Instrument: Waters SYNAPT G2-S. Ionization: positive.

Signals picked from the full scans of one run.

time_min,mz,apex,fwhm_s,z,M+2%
22.21,332.9475,1.6e2,31,-,-
22.21,456.7669,1.6e2,39,-,-
22.21,218.8914,1.5e2,23,-,-
22.21,409.8208,1.5e2,20,-,-
22.28,362.9217,4.9e2,24,-,-
22.28,289.8576,4.0e2,84,-,-
22.28,429.7689,3.6e2,88,-,-
22.28,430.9115,3.1e2,131,-,-
22.28,350.8212,3.0e2,33,-,-
22.28,370.8306,2.7e2,44,-,-
22.28,428.8737,2.2e2,48,-,-
22.28,408.7877,2.2e2,64,-,-
22.28,450.0176,2.0e2,92,-,-
22.28,411.7593,1.9e2,23,-,-
22.28,404.8090,1.6e2,35,-,-
22.34,296.9049,6.6e2,154,-,-
22.34,314.8822,3.2e2,15,-,-
22.34,386.8024,2.9e2,92,-,-
22.34,309.8691,2.8e2,31,-,-
22.34,259.8807,2.5e2,39,-,-
22.34,397.7911,2.3e2,24,-,-
22.40,140.0681,1.2e3,20,-,-
22.40,407.8238,8.1e2,28,-,-
22.40,290.8585,6.2e2,116,-,-
22.40,295.8349,5.0e2,154,-,-
22.40,257.8874,4.7e2,36,-,-
22.40,241.8828,4.4e2,39,-,-
22.40,218.8679,3.8e2,59,-,-
22.40,234.9002,3.8e2,88,-,-
22.40,319.8556,3.6e2,39,-,-
22.40,304.8931,3.2e2,52,-,-
22.40,193.9298,2.7e2,28,-,-
22.40,552.7545,2.6e2,44,-,-
22.40,241.8954,2.3e2,44,-,-
22.40,403.8067,2.0e2,36,-,-
22.40,330.8742,1.6e2,31,-,-
22.48,447.8078,3.2e2,36,-,-
22.48,381.8216,3.2e2,48,-,-
22.48,308.8763,2.9e2,35,-,-
22.48,290.8544,2.8e2,33,-,-
22.48,470.7969,2.4e2,112,-,-
22.48,263.8877,2.0e2,28,-,-
22.53,286.9208,4.4e2,20,-,-
22.53,200.9262,2.7e2,31,-,-
22.53,302.8184,2.4e2,24,-,-
22.53,364.8206,2.1e2,39,-,-
22.53,308.8567,2.0e2,67,-,-
22.53,281.0501,1.6e2,36,-,-
22.61,345.8523,5.0e2,51,-,-
22.61,429.2378,4.2e2,84,-,-
22.61,309.8589,4.1e2,115,-,-
22.61,377.8514,3.5e2,56,-,-
22.61,334.8183,3.5e2,48,-,-
22.61,363.8578,2.8e2,48,-,-
22.61,302.8523,2.7e2,88,-,-
22.61,387.8433,2.6e2,80,-,-
22.61,371.8077,2.4e2,36,-,-
22.61,310.8740,2.4e2,39,-,-
22.61,379.7889,2.1e2,56,-,-
22.61,173.8689,1.7e2,39,-,-
22.67,220.9341,1.5e3,146,-,-
22.67,245.8947,4.2e2,23,-,-
22.67,347.8156,4.0e2,165,-,-
22.67,309.9384,3.8e2,48,-,-
22.67,314.8427,3.0e2,43,-,-
22.67,219.9354,2.8e2,112,-,-
22.67,475.8098,2.7e2,59,-,-
22.67,355.0722,2.5e2,90,-,-
22.67,327.8388,2.1e2,36,-,-
22.67,457.7711,2.0e2,24,-,-
22.75,438.8258,2.4e2,28,-,-
22.75,371.8325,2.2e2,36,-,-
22.75,486.7596,1.9e2,51,-,-
22.75,401.7764,1.8e2,31,-,-
22.81,335.8630,7.8e2,52,-,-
22.81,234.8636,4.6e2,56,-,-
22.81,213.8882,3.2e2,20,-,-
22.81,414.2632,2.9e2,28,-,-
22.81,273.8917,2.8e2,23,-,-
22.81,194.9381,2.5e2,61,-,-
22.81,331.8390,2.2e2,72,-,-
22.81,268.8798,2.2e2,41,-,-
22.81,487.7685,2.0e2,36,-,-
22.81,207.9009,1.9e2,95,-,-
22.86,208.9436,6.9e2,84,-,-
22.86,269.9103,6.0e2,64,-,-
22.86,375.8488,3.8e2,52,-,-
22.86,350.8867,2.7e2,31,-,-
22.86,417.8147,2.6e2,44,-,-
22.86,312.8382,2.6e2,161,-,-
22.86,174.9377,2.4e2,67,-,-
22.86,350.8274,1.9e2,36,-,-
22.86,398.8322,1.5e2,24,-,-
22.94,336.8603,4.2e2,49,-,-
22.94,270.9141,4.1e2,107,-,-
22.94,340.8427,3.6e2,39,-,-
22.94,157.8976,3.0e2,48,-,-
22.94,248.8808,2.8e2,140,-,-
22.94,469.7869,2.7e2,69,-,-
22.94,281.0996,2.7e2,48,-,-
22.94,387.8340,2.1e2,76,-,-
22.94,252.8965,2.1e2,39,-,-
22.94,278.9014,1.6e2,48,-,-
22.94,152.9789,1.4e2,28,-,-
23.00,308.8720,6.8e2,20,-,-
23.00,347.8485,4.8e2,51,-,-
23.00,140.9662,3.9e2,67,-,-
23.00,310.8710,3.7e2,31,-,-
23.00,270.9777,2.2e2,31,-,-
23.00,361.8150,1.7e2,28,-,-
23.00,464.7793,1.4e2,67,-,-
23.00,461.7642,1.0e2,16,-,-
23.08,318.8656,3.3e2,49,-,-
23.08,439.7974,3.2e2,28,-,-
23.08,353.8287,2.1e2,28,-,-
23.08,430.2383,1.9e2,43,-,-
23.08,263.8739,1.9e2,59,-,-
23.08,315.8490,1.8e2,28,-,-
23.08,218.8947,1.7e2,39,-,-
23.08,219.8930,1.7e2,28,-,-
23.13,309.8660,4.4e2,100,-,-
23.13,314.8498,3.3e2,44,-,-
23.13,367.8396,3.1e2,44,-,-
23.13,411.7938,3.0e2,59,-,-
23.13,218.8647,2.9e2,44,-,-
23.13,226.8999,2.6e2,107,-,-
23.13,355.8058,2.6e2,36,-,-
23.13,474.7707,2.3e2,36,-,-
23.21,367.8293,7.6e2,36,-,-
23.21,320.8569,3.6e2,41,-,-
23.21,341.8313,2.8e2,28,-,-
23.21,554.7412,1.8e2,36,-,-
23.21,381.0767,1.5e2,23,-,-
23.27,385.8439,7.9e2,36,-,-
23.27,209.9278,7.7e2,99,-,-
23.27,317.8473,4.0e2,16,-,-
23.27,281.8621,2.6e2,76,-,-
23.27,219.8602,2.5e2,48,-,-
23.27,463.7709,2.4e2,28,-,-
23.27,501.7635,2.1e2,84,-,-
23.27,192.9390,2.0e2,36,-,-
23.27,383.8403,1.6e2,36,-,-
23.33,136.0625,7.0e2,31,-,-
23.33,137.9885,4.4e2,36,-,-
23.33,280.8681,3.7e2,72,-,-
23.33,389.8123,3.2e2,172,-,-
23.33,251.8756,2.5e2,28,-,-
23.41,282.9010,5.5e2,49,-,-
23.41,245.8918,4.9e2,41,-,-
23.41,316.8689,3.1e2,71,-,-
23.41,269.8787,3.0e2,56,-,-
23.41,336.8646,3.0e2,28,-,-
23.41,370.0508,2.8e2,31,-,-
23.41,397.8286,2.5e2,41,-,-
23.41,409.8198,2.4e2,72,-,-
23.41,341.8377,2.2e2,64,-,-
23.41,261.8535,2.0e2,48,-,-
23.41,264.9023,1.9e2,39,-,-
23.41,496.3382,1.7e2,61,-,-
23.46,339.8343,7.6e2,44,-,-
23.46,313.8827,5.7e2,39,-,-
23.46,301.8478,5.7e2,48,-,-
23.46,251.9036,3.4e2,41,-,-
23.46,331.8493,3.2e2,39,-,-
23.46,213.8878,3.1e2,44,-,-
23.46,184.8823,3.1e2,16,-,-
23.46,164.9301,2.8e2,84,-,-
23.46,130.0505,2.7e2,41,-,-
23.46,186.9007,2.6e2,79,-,-
23.46,429.2451,2.5e2,41,-,-
23.46,296.8377,2.4e2,20,-,-
23.46,173.8692,2.3e2,59,-,-
23.46,246.8948,2.1e2,28,-,-
23.46,392.8217,2.1e2,20,-,-
23.46,559.7563,1.9e2,24,-,-
23.46,441.2962,1.9e2,31,-,-
23.46,260.8850,1.8e2,44,-,-
23.46,570.7157,1.4e2,44,-,-
23.54,348.0669,6.0e2,39,-,-
23.54,330.8516,3.2e2,56,-,-
23.54,355.8017,1.6e2,21,-,-
23.54,376.8431,1.5e2,24,-,-
23.60,257.8857,5.7e2,67,-,-
23.60,324.8334,4.4e2,64,-,-
23.60,178.9086,3.9e2,67,-,-
23.60,216.9392,3.6e2,33,-,-
23.60,270.9038,3.0e2,136,-,-
23.60,664.1755,2.9e2,56,-,-
23.60,152.9225,2.9e2,80,-,-
23.60,352.8287,1.9e2,36,-,-
23.68,347.8533,4.2e2,61,-,-
23.68,419.7826,3.1e2,28,-,-
23.68,314.8430,2.8e2,67,-,-
23.68,507.7493,2.5e2,28,-,-
23.68,412.7959,2.3e2,67,-,-
23.68,320.8621,2.1e2,28,-,-
23.68,367.8007,2.0e2,71,-,-
23.68,441.7944,1.8e2,39,-,-
23.68,554.7460,1.7e2,33,-,-
23.74,290.8607,4.4e2,20,-,-
